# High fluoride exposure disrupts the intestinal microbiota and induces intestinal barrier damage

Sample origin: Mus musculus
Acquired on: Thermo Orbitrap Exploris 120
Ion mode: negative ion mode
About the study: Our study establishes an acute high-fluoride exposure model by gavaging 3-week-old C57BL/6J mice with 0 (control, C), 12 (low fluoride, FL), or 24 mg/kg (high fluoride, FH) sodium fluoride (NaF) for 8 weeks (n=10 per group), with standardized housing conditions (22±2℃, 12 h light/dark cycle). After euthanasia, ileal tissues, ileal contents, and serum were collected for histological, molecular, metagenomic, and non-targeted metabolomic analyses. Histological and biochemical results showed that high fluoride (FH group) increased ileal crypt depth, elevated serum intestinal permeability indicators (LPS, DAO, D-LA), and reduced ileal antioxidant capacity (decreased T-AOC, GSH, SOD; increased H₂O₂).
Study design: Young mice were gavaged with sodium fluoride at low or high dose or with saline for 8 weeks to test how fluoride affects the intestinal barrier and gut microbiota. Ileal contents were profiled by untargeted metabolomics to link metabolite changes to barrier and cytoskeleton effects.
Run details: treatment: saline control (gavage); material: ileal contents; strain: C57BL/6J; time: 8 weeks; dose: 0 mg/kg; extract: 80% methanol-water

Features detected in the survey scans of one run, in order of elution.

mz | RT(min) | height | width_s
221.5865 | 5.02 | 5.9e5 | 6
499.2716 | 5.02 | 5.5e5 | 11
298.1160 | 5.02 | 5.1e5 | 8
593.3335 | 5.03 | 3.9e6 | 3
969.6769 | 5.03 | 6.5e5 | 2
519.3313 | 5.03 | 6.0e5 | 3
557.3003 | 5.03 | 5.9e5 | 2
666.2937 | 5.03 | 5.3e5 | 2
517.3165 | 5.03 | 2.7e6 | 2
362.2902 | 5.03 | 2.3e6 | 2
591.3183 | 5.03 | 1.3e6 | 3
526.3219 | 5.03 | 1.3e6 | 2
724.5723 | 5.03 | 1.2e6 | 2
257.1754 | 5.03 | 9.9e5 | 2
771.2756 | 5.03 | 9.1e5 | 4
558.3377 | 5.03 | 6.9e5 | 2
352.2614 | 5.03 | 6.2e5 | 2
557.3423 | 5.03 | 6.1e5 | 1
583.3587 | 5.03 | 5.6e5 | 2
926.6347 | 5.03 | 5.2e5 | 3
555.2107 | 5.04 | 7.4e5 | 8
481.3166 | 5.04 | 7.3e5 | 3
449.2189 | 5.04 | 6.2e5 | 7
462.3213 | 5.04 | 5.9e5 | 3
487.3053 | 5.04 | 5.8e5 | 2
443.2783 | 5.04 | 5.8e5 | 2
657.3303 | 5.04 | 5.6e5 | 10
349.2375 | 5.04 | 2.1e6 | 3
879.5985 | 5.04 | 1.1e6 | 3
295.6085 | 5.04 | 1.1e6 | 12
374.1997 | 5.04 | 1.5e6 | 13
851.5423 | 5.04 | 1.2e6 | 8
479.3371 | 5.04 | 1.0e6 | 3
453.3261 | 5.04 | 8.7e5 | 8
473.2742 | 5.05 | 2.0e6 | 3
481.2988 | 5.05 | 6.0e5 | 12
501.2878 | 5.05 | 1.1e6 | 7
399.3216 | 5.05 | 9.1e5 | 2
495.2581 | 5.05 | 8.0e5 | 3
499.3076 | 5.06 | 3.4e6 | 3
538.3522 | 5.06 | 1.3e6 | 3
592.3215 | 5.06 | 1.0e6 | 4
617.3432 | 5.06 | 7.0e5 | 2
106.9601 | 5.06 | 6.5e5 | 1
463.3416 | 5.06 | 4.9e5 | 2
574.2939 | 5.06 | 1.6e6 | 2
652.2805 | 5.06 | 1.0e6 | 3
960.6187 | 5.06 | 9.5e5 | 3
72.6976 | 5.06 | 7.0e5 | 3
487.2462 | 5.06 | 6.6e5 | 3
408.1844 | 5.06 | 6.2e5 | 3
555.3276 | 5.06 | 6.2e5 | 2
860.5300 | 5.07 | 8.7e5 | 2
315.1627 | 5.07 | 5.5e5 | 3
590.3242 | 5.07 | 3.3e6 | 3
779.5452 | 5.07 | 2.4e6 | 2
489.1939 | 5.07 | 1.7e6 | 3
695.4514 | 5.07 | 1.5e6 | 2
700.2777 | 5.07 | 6.6e5 | 3
380.2431 | 5.07 | 6.1e5 | 3
937.5688 | 5.08 | 3.7e6 | 6
425.2450 | 5.08 | 2.4e6 | 3
405.1000 | 5.08 | 1.8e6 | 2
260.1083 | 5.08 | 9.6e5 | 22
491.7548 | 5.08 | 9.4e5 | 3
453.2508 | 5.08 | 5.5e5 | 6
833.5290 | 5.08 | 5.3e5 | 4
398.1997 | 5.08 | 3.5e6 | 9
207.0506 | 5.08 | 1.1e6 | 57
90.6193 | 5.08 | 8.1e5 | 4
555.2959 | 5.08 | 6.1e5 | 9
90.7308 | 5.08 | 5.0e5 | 5
440.3017 | 5.09 | 1.0e6 | 2
818.5748 | 5.09 | 8.4e5 | 6
647.3785 | 5.09 | 6.0e5 | 3
485.2385 | 5.09 | 5.9e5 | 3
874.5955 | 5.09 | 5.8e5 | 7
795.5398 | 5.09 | 2.9e6 | 3
546.3197 | 5.09 | 2.9e6 | 4
387.2530 | 5.09 | 1.5e6 | 3
554.3181 | 5.09 | 1.3e6 | 3
434.3115 | 5.09 | 1.1e6 | 2
489.3213 | 5.09 | 1.0e6 | 3
483.2731 | 5.09 | 8.3e5 | 29
453.3178 | 5.10 | 8.3e5 | 8
852.5462 | 5.10 | 7.4e5 | 7
449.3266 | 5.10 | 5.5e5 | 4
313.2377 | 5.10 | 1.6e6 | 2
729.2566 | 5.10 | 1.6e6 | 3
475.2667 | 5.10 | 1.3e6 | 9
499.1998 | 5.11 | 3.8e6 | 8
435.3329 | 5.11 | 2.9e6 | 2
607.1295 | 5.11 | 1.0e6 | 6
251.1318 | 5.11 | 5.7e5 | 9
281.1752 | 5.11 | 1.1e6 | 3
483.3330 | 5.11 | 9.5e5 | 2
635.3788 | 5.11 | 6.9e5 | 3
480.2781 | 5.11 | 4.4e6 | 11
384.2204 | 5.11 | 1.4e6 | 2
477.3216 | 5.11 | 1.0e6 | 3
